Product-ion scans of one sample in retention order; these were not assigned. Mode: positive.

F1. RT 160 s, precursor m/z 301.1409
**40-100%** 301.1428
**0-10%** 255.1129; 245.0786; 128.9539

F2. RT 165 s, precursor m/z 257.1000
**40-100%** 159.0345
**10-40%** 239.1795; 211.2677; 117.0467
**0-10%** 240.0290; 238.1982; 229.2148; 226.9047; 225.0959; 215.1533; 210.2589; 199.2501; 197.0679; 196.2219; 187.2106; 183.0188; 175.0040; 171.1280; 170.1427; 151.0500; 131.1060; 71.0813

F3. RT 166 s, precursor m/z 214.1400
**40-100%** 196.2351; 88.0987
**10-40%** 197.2057; 186.1588; 182.0210; 158.1681; 154.1989; 152.0890
**0-10%** 212.0761; 195.1656; 183.0675; 172.0533; 170.1408; 157.1999; 127.0922; 124.9972; 121.0741; 113.1538; 111.1303; 106.1360; 97.1293

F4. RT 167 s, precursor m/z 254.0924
**40-100%** 236.2390; 222.2082; 195.2509
**10-40%** 237.0646; 226.1676; 219.0788; 218.0830; 216.2235; 210.2119; 208.2435; 207.1530; 194.1965; 191.1960; 181.1533; 167.1021; 137.1664; 123.1111
**0-10%** 211.9424; 209.0529; 190.2344; 184.1942; 172.2021

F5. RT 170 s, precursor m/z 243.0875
**40-100%** 225.1695; 151.1764
**10-40%** 226.0929; 224.1287; 211.0524; 207.0077; 200.9396; 199.0721; 170.1684; 169.2207; 168.2036; 141.0755; 110.0956
**0-10%** 209.0855; 200.1841; 189.1877; 187.2097; 182.1630; 172.0454; 159.0376; 143.1570; 113.1095

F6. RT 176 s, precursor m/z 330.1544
**40-100%** 313.1538; 312.2024; 186.0343
**10-40%** 311.2624; 295.1944; 289.0696; 287.9967; 272.1481; 271.1511; 270.1797; 258.1311; 256.3225; 255.2492; 245.0905; 241.1820; 197.1205
**0-10%** 293.1725; 285.2508; 254.0421; 248.0058; 212.8971; 169.1578

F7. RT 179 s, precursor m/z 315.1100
**40-100%** 255.1669
**10-40%** 297.1722; 283.1732; 256.1980; 85.0485
**0-10%** 298.1751; 296.2096; 287.2033; 285.1750; 274.2418; 273.1295; 269.2409; 242.2933; 241.2836; 232.9962; 217.0964; 187.1282; 182.1595; 154.1605; 137.0218; 135.1317; 97.1341

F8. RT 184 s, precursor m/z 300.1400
**40-100%** 283.0540
**10-40%** 259.1039
**0-10%** 285.3474; 283.9188; 277.1550; 272.3047; 268.1162; 255.1924; 241.2530; 240.1382; 237.8401; 230.0223; 226.1564; 187.1933; 160.1287; 152.0979; 123.0967

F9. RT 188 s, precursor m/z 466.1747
**40-100%** 449.1333
**10-40%** 448.4593; 447.3479; 405.4765
**0-10%** 457.3281; 431.4896; 430.3676; 429.4882; 412.4148; 411.3047; 410.2031; 409.0566; 407.3188; 406.3734; 386.2988; 384.8562; 381.0539; 363.0227; 354.3849; 292.2253; 291.2043; 273.1527

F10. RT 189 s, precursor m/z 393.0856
**40-100%** 336.9933
**10-40%** 375.3477; 154.9478
**0-10%** 384.8929; 384.1322; 376.3461; 357.3312; 349.3233; 347.1424; 334.9198; 333.3138; 332.7054; 317.2242; 310.9196; 300.7401; 291.0303; 287.3069; 281.2068; 239.1924; 217.1988; 149.9884; 149.0164

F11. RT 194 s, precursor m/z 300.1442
**40-100%** 283.1848
**10-40%** 282.3405
**0-10%** 281.2115; 272.0995; 268.2151; 264.2040; 259.0759; 257.1750; 256.0627; 255.0932; 254.1531; 252.0949; 246.1898; 242.2130; 240.0241; 232.1021; 214.0081; 200.1256; 199.1927; 194.1526; 183.0686; 132.1322

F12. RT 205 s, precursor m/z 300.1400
**40-100%** 283.0912
**10-40%** 282.2161; 258.9322
**0-10%** 290.8042; 281.2795; 264.1783; 256.1422; 254.1536; 253.0916; 246.1717; 242.0342; 240.2536; 237.8879; 226.2553; 215.0691; 211.1819; 168.0757; 134.9962; 132.1583; 124.0173; 123.0830; 83.0915

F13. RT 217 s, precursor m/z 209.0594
**40-100%** 191.0318; 167.0215; 149.0089
**0-10%** 192.1877; 189.9209; 182.0103

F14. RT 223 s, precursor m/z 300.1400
**40-100%** 283.0852; 282.2198
**10-40%** 281.2551; 240.0771; 225.1392
**0-10%** 271.9014; 259.0836; 254.2191; 244.1935; 242.1435; 233.0397; 226.2644; 218.1461; 214.9271; 212.2606; 207.2452; 199.1719; 176.1746; 165.1518; 154.1855; 111.0742; 106.0236

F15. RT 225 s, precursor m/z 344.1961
**40-100%** 312.1023; 285.1947; 284.1935; 262.9814; 262.8958; 104.9919
**10-40%** 262.7618; 209.8544; 182.1624; 164.1514; 128.9536

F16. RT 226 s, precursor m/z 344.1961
**40-100%** 327.2979
**10-40%** 326.2709; 312.0894; 303.1192; 285.1080; 284.2777; 263.0445; 85.0345
**0-10%** 338.0809; 309.1954; 301.8619; 300.3055; 298.1239; 290.1783; 286.1884; 283.2592; 281.2680; 244.1396; 243.2495; 234.2145; 197.7693; 181.2227

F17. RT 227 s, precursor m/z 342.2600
**40-100%** 283.2015
**10-40%** 342.2621; 181.1636; 85.0311
**0-10%** 325.3738; 324.2949; 306.0895; 284.0892; 282.2356; 257.0521; 163.1675; 157.1707; 144.1420

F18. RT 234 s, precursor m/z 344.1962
**40-100%** 327.1649; 326.2589; 285.2020
**10-40%** 298.2482; 286.0702; 284.2830; 269.3056; 263.1182; 240.2268; 85.0903
**0-10%** 312.3258; 306.9781; 283.1986; 282.2061; 274.9471; 259.0994; 254.2332; 243.2356; 227.1021; 215.0776; 99.0970; 86.0355

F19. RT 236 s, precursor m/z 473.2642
**40-100%** 455.3526
**10-40%** 473.2584; 456.1984; 454.4098; 437.4005; 429.1457; 414.8101; 413.1356; 199.0050
**0-10%** 464.9357; 441.3940; 439.9855; 430.2701; 427.4428; 417.2565; 415.8635; 396.8754; 391.0477; 388.9579; 371.0825; 361.1507; 321.0750

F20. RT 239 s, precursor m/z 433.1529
**40-100%** 415.2957; 397.2768; 377.0236; 335.1377
**10-40%** 416.2901; 414.2320; 396.2563; 379.3439; 320.9923; 279.0599; 271.1966; 245.0074; 215.0635
**0-10%** 392.2242; 389.2337; 388.1997; 387.1373; 378.3533; 372.8674; 301.3217; 223.0753; 159.1605

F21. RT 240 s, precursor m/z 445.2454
**40-100%** 445.2452; 427.3199
**10-40%** 428.1304; 409.3093; 399.3252; 385.3122; 362.9290; 359.0269; 341.0166; 300.1442; 280.9771; 204.9402; 145.1048
**0-10%** 278.9091; 220.9726; 172.1839; 158.1176; 147.0646; 146.9093; 118.8876

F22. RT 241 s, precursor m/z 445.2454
**40-100%** 429.0841; 427.2979
**10-40%** 428.2873; 409.3359; 386.9366; 385.4098; 363.0481
**0-10%** 437.0561; 413.2853; 403.0858; 401.2789; 399.4057; 384.7555; 341.1420; 333.2298; 329.2571; 325.0686; 315.2387; 271.2434; 263.0787; 259.2192; 256.1130

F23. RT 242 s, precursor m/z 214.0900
**40-100%** 196.2152; 158.0143; 81.0958
**10-40%** 211.2497; 197.2206; 103.0825; 88.1150
**0-10%** 178.1754; 177.0619; 173.1972; 172.1420; 137.0496

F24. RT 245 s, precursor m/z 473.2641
**40-100%** 455.2333
**10-40%** 437.2338; 429.5222; 414.9930; 413.4019
**0-10%** 456.4490; 428.7804; 419.3697; 409.1282; 391.0740; 371.2642; 361.1615; 359.3185; 357.3190; 355.2101; 353.2533; 343.3691; 331.2250; 329.2936; 287.0562; 271.1053; 233.0587

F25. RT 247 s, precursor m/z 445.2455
**40-100%** 445.2445; 427.3207
**10-40%** 409.3099; 399.3260; 385.3055; 341.0173; 300.1438; 204.9373; 145.1044
**0-10%** 428.1320; 405.7008; 385.1761; 331.2229; 301.1469; 256.9131; 252.9093; 250.0523; 224.0875; 224.0764; 218.2280; 184.8532; 97.8766

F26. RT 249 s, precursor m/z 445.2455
**40-100%** 429.0670; 427.2275
**10-40%** 436.7332; 409.2913; 399.3978; 386.9199; 385.1383; 333.1428
**0-10%** 429.8114; 428.2759; 417.3916; 403.0700; 391.2894; 363.1324; 347.0169; 341.1024; 329.0789; 321.2226; 313.2256; 293.1619; 285.2976; 221.1840

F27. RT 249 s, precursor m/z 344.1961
**40-100%** 312.1013; 285.2057
**0-10%** 201.1857; 183.1744; 144.1017; 133.0868; 109.1005; 95.0854

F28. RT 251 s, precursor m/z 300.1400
**40-100%** 283.2745
**10-40%** 258.9553; 254.2172
**0-10%** 289.9481; 286.2214; 276.9397; 268.1227; 265.1731; 243.0934; 242.1438; 241.2122; 239.9901; 238.8456; 227.0715; 225.0974; 223.0982; 213.8917; 210.0984; 168.1052; 152.1256; 119.0802; 81.0358

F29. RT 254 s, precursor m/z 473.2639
**40-100%** 455.3273; 437.3416
**10-40%** 415.0508; 413.2135
**0-10%** 456.3447; 453.7740; 429.0866; 427.4527; 419.3954; 391.1590; 379.2281; 377.3546; 367.2695; 365.3353; 363.3167; 359.3369; 357.2401; 345.2308; 331.3689; 321.0149; 313.3238; 311.3287

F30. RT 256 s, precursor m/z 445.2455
**40-100%** 445.2450; 427.3197; 409.3091
**10-40%** 426.8441; 399.3268; 385.3075; 372.1934; 341.0167; 300.1469; 262.0207; 204.9384; 201.7904; 197.0925; 196.8379; 188.2165

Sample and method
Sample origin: Homo sapiens
Mass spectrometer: LTQ Velos ETD
Method: LC-MS/MS lipidomics, positive mode
Material: blood plasma
Clinical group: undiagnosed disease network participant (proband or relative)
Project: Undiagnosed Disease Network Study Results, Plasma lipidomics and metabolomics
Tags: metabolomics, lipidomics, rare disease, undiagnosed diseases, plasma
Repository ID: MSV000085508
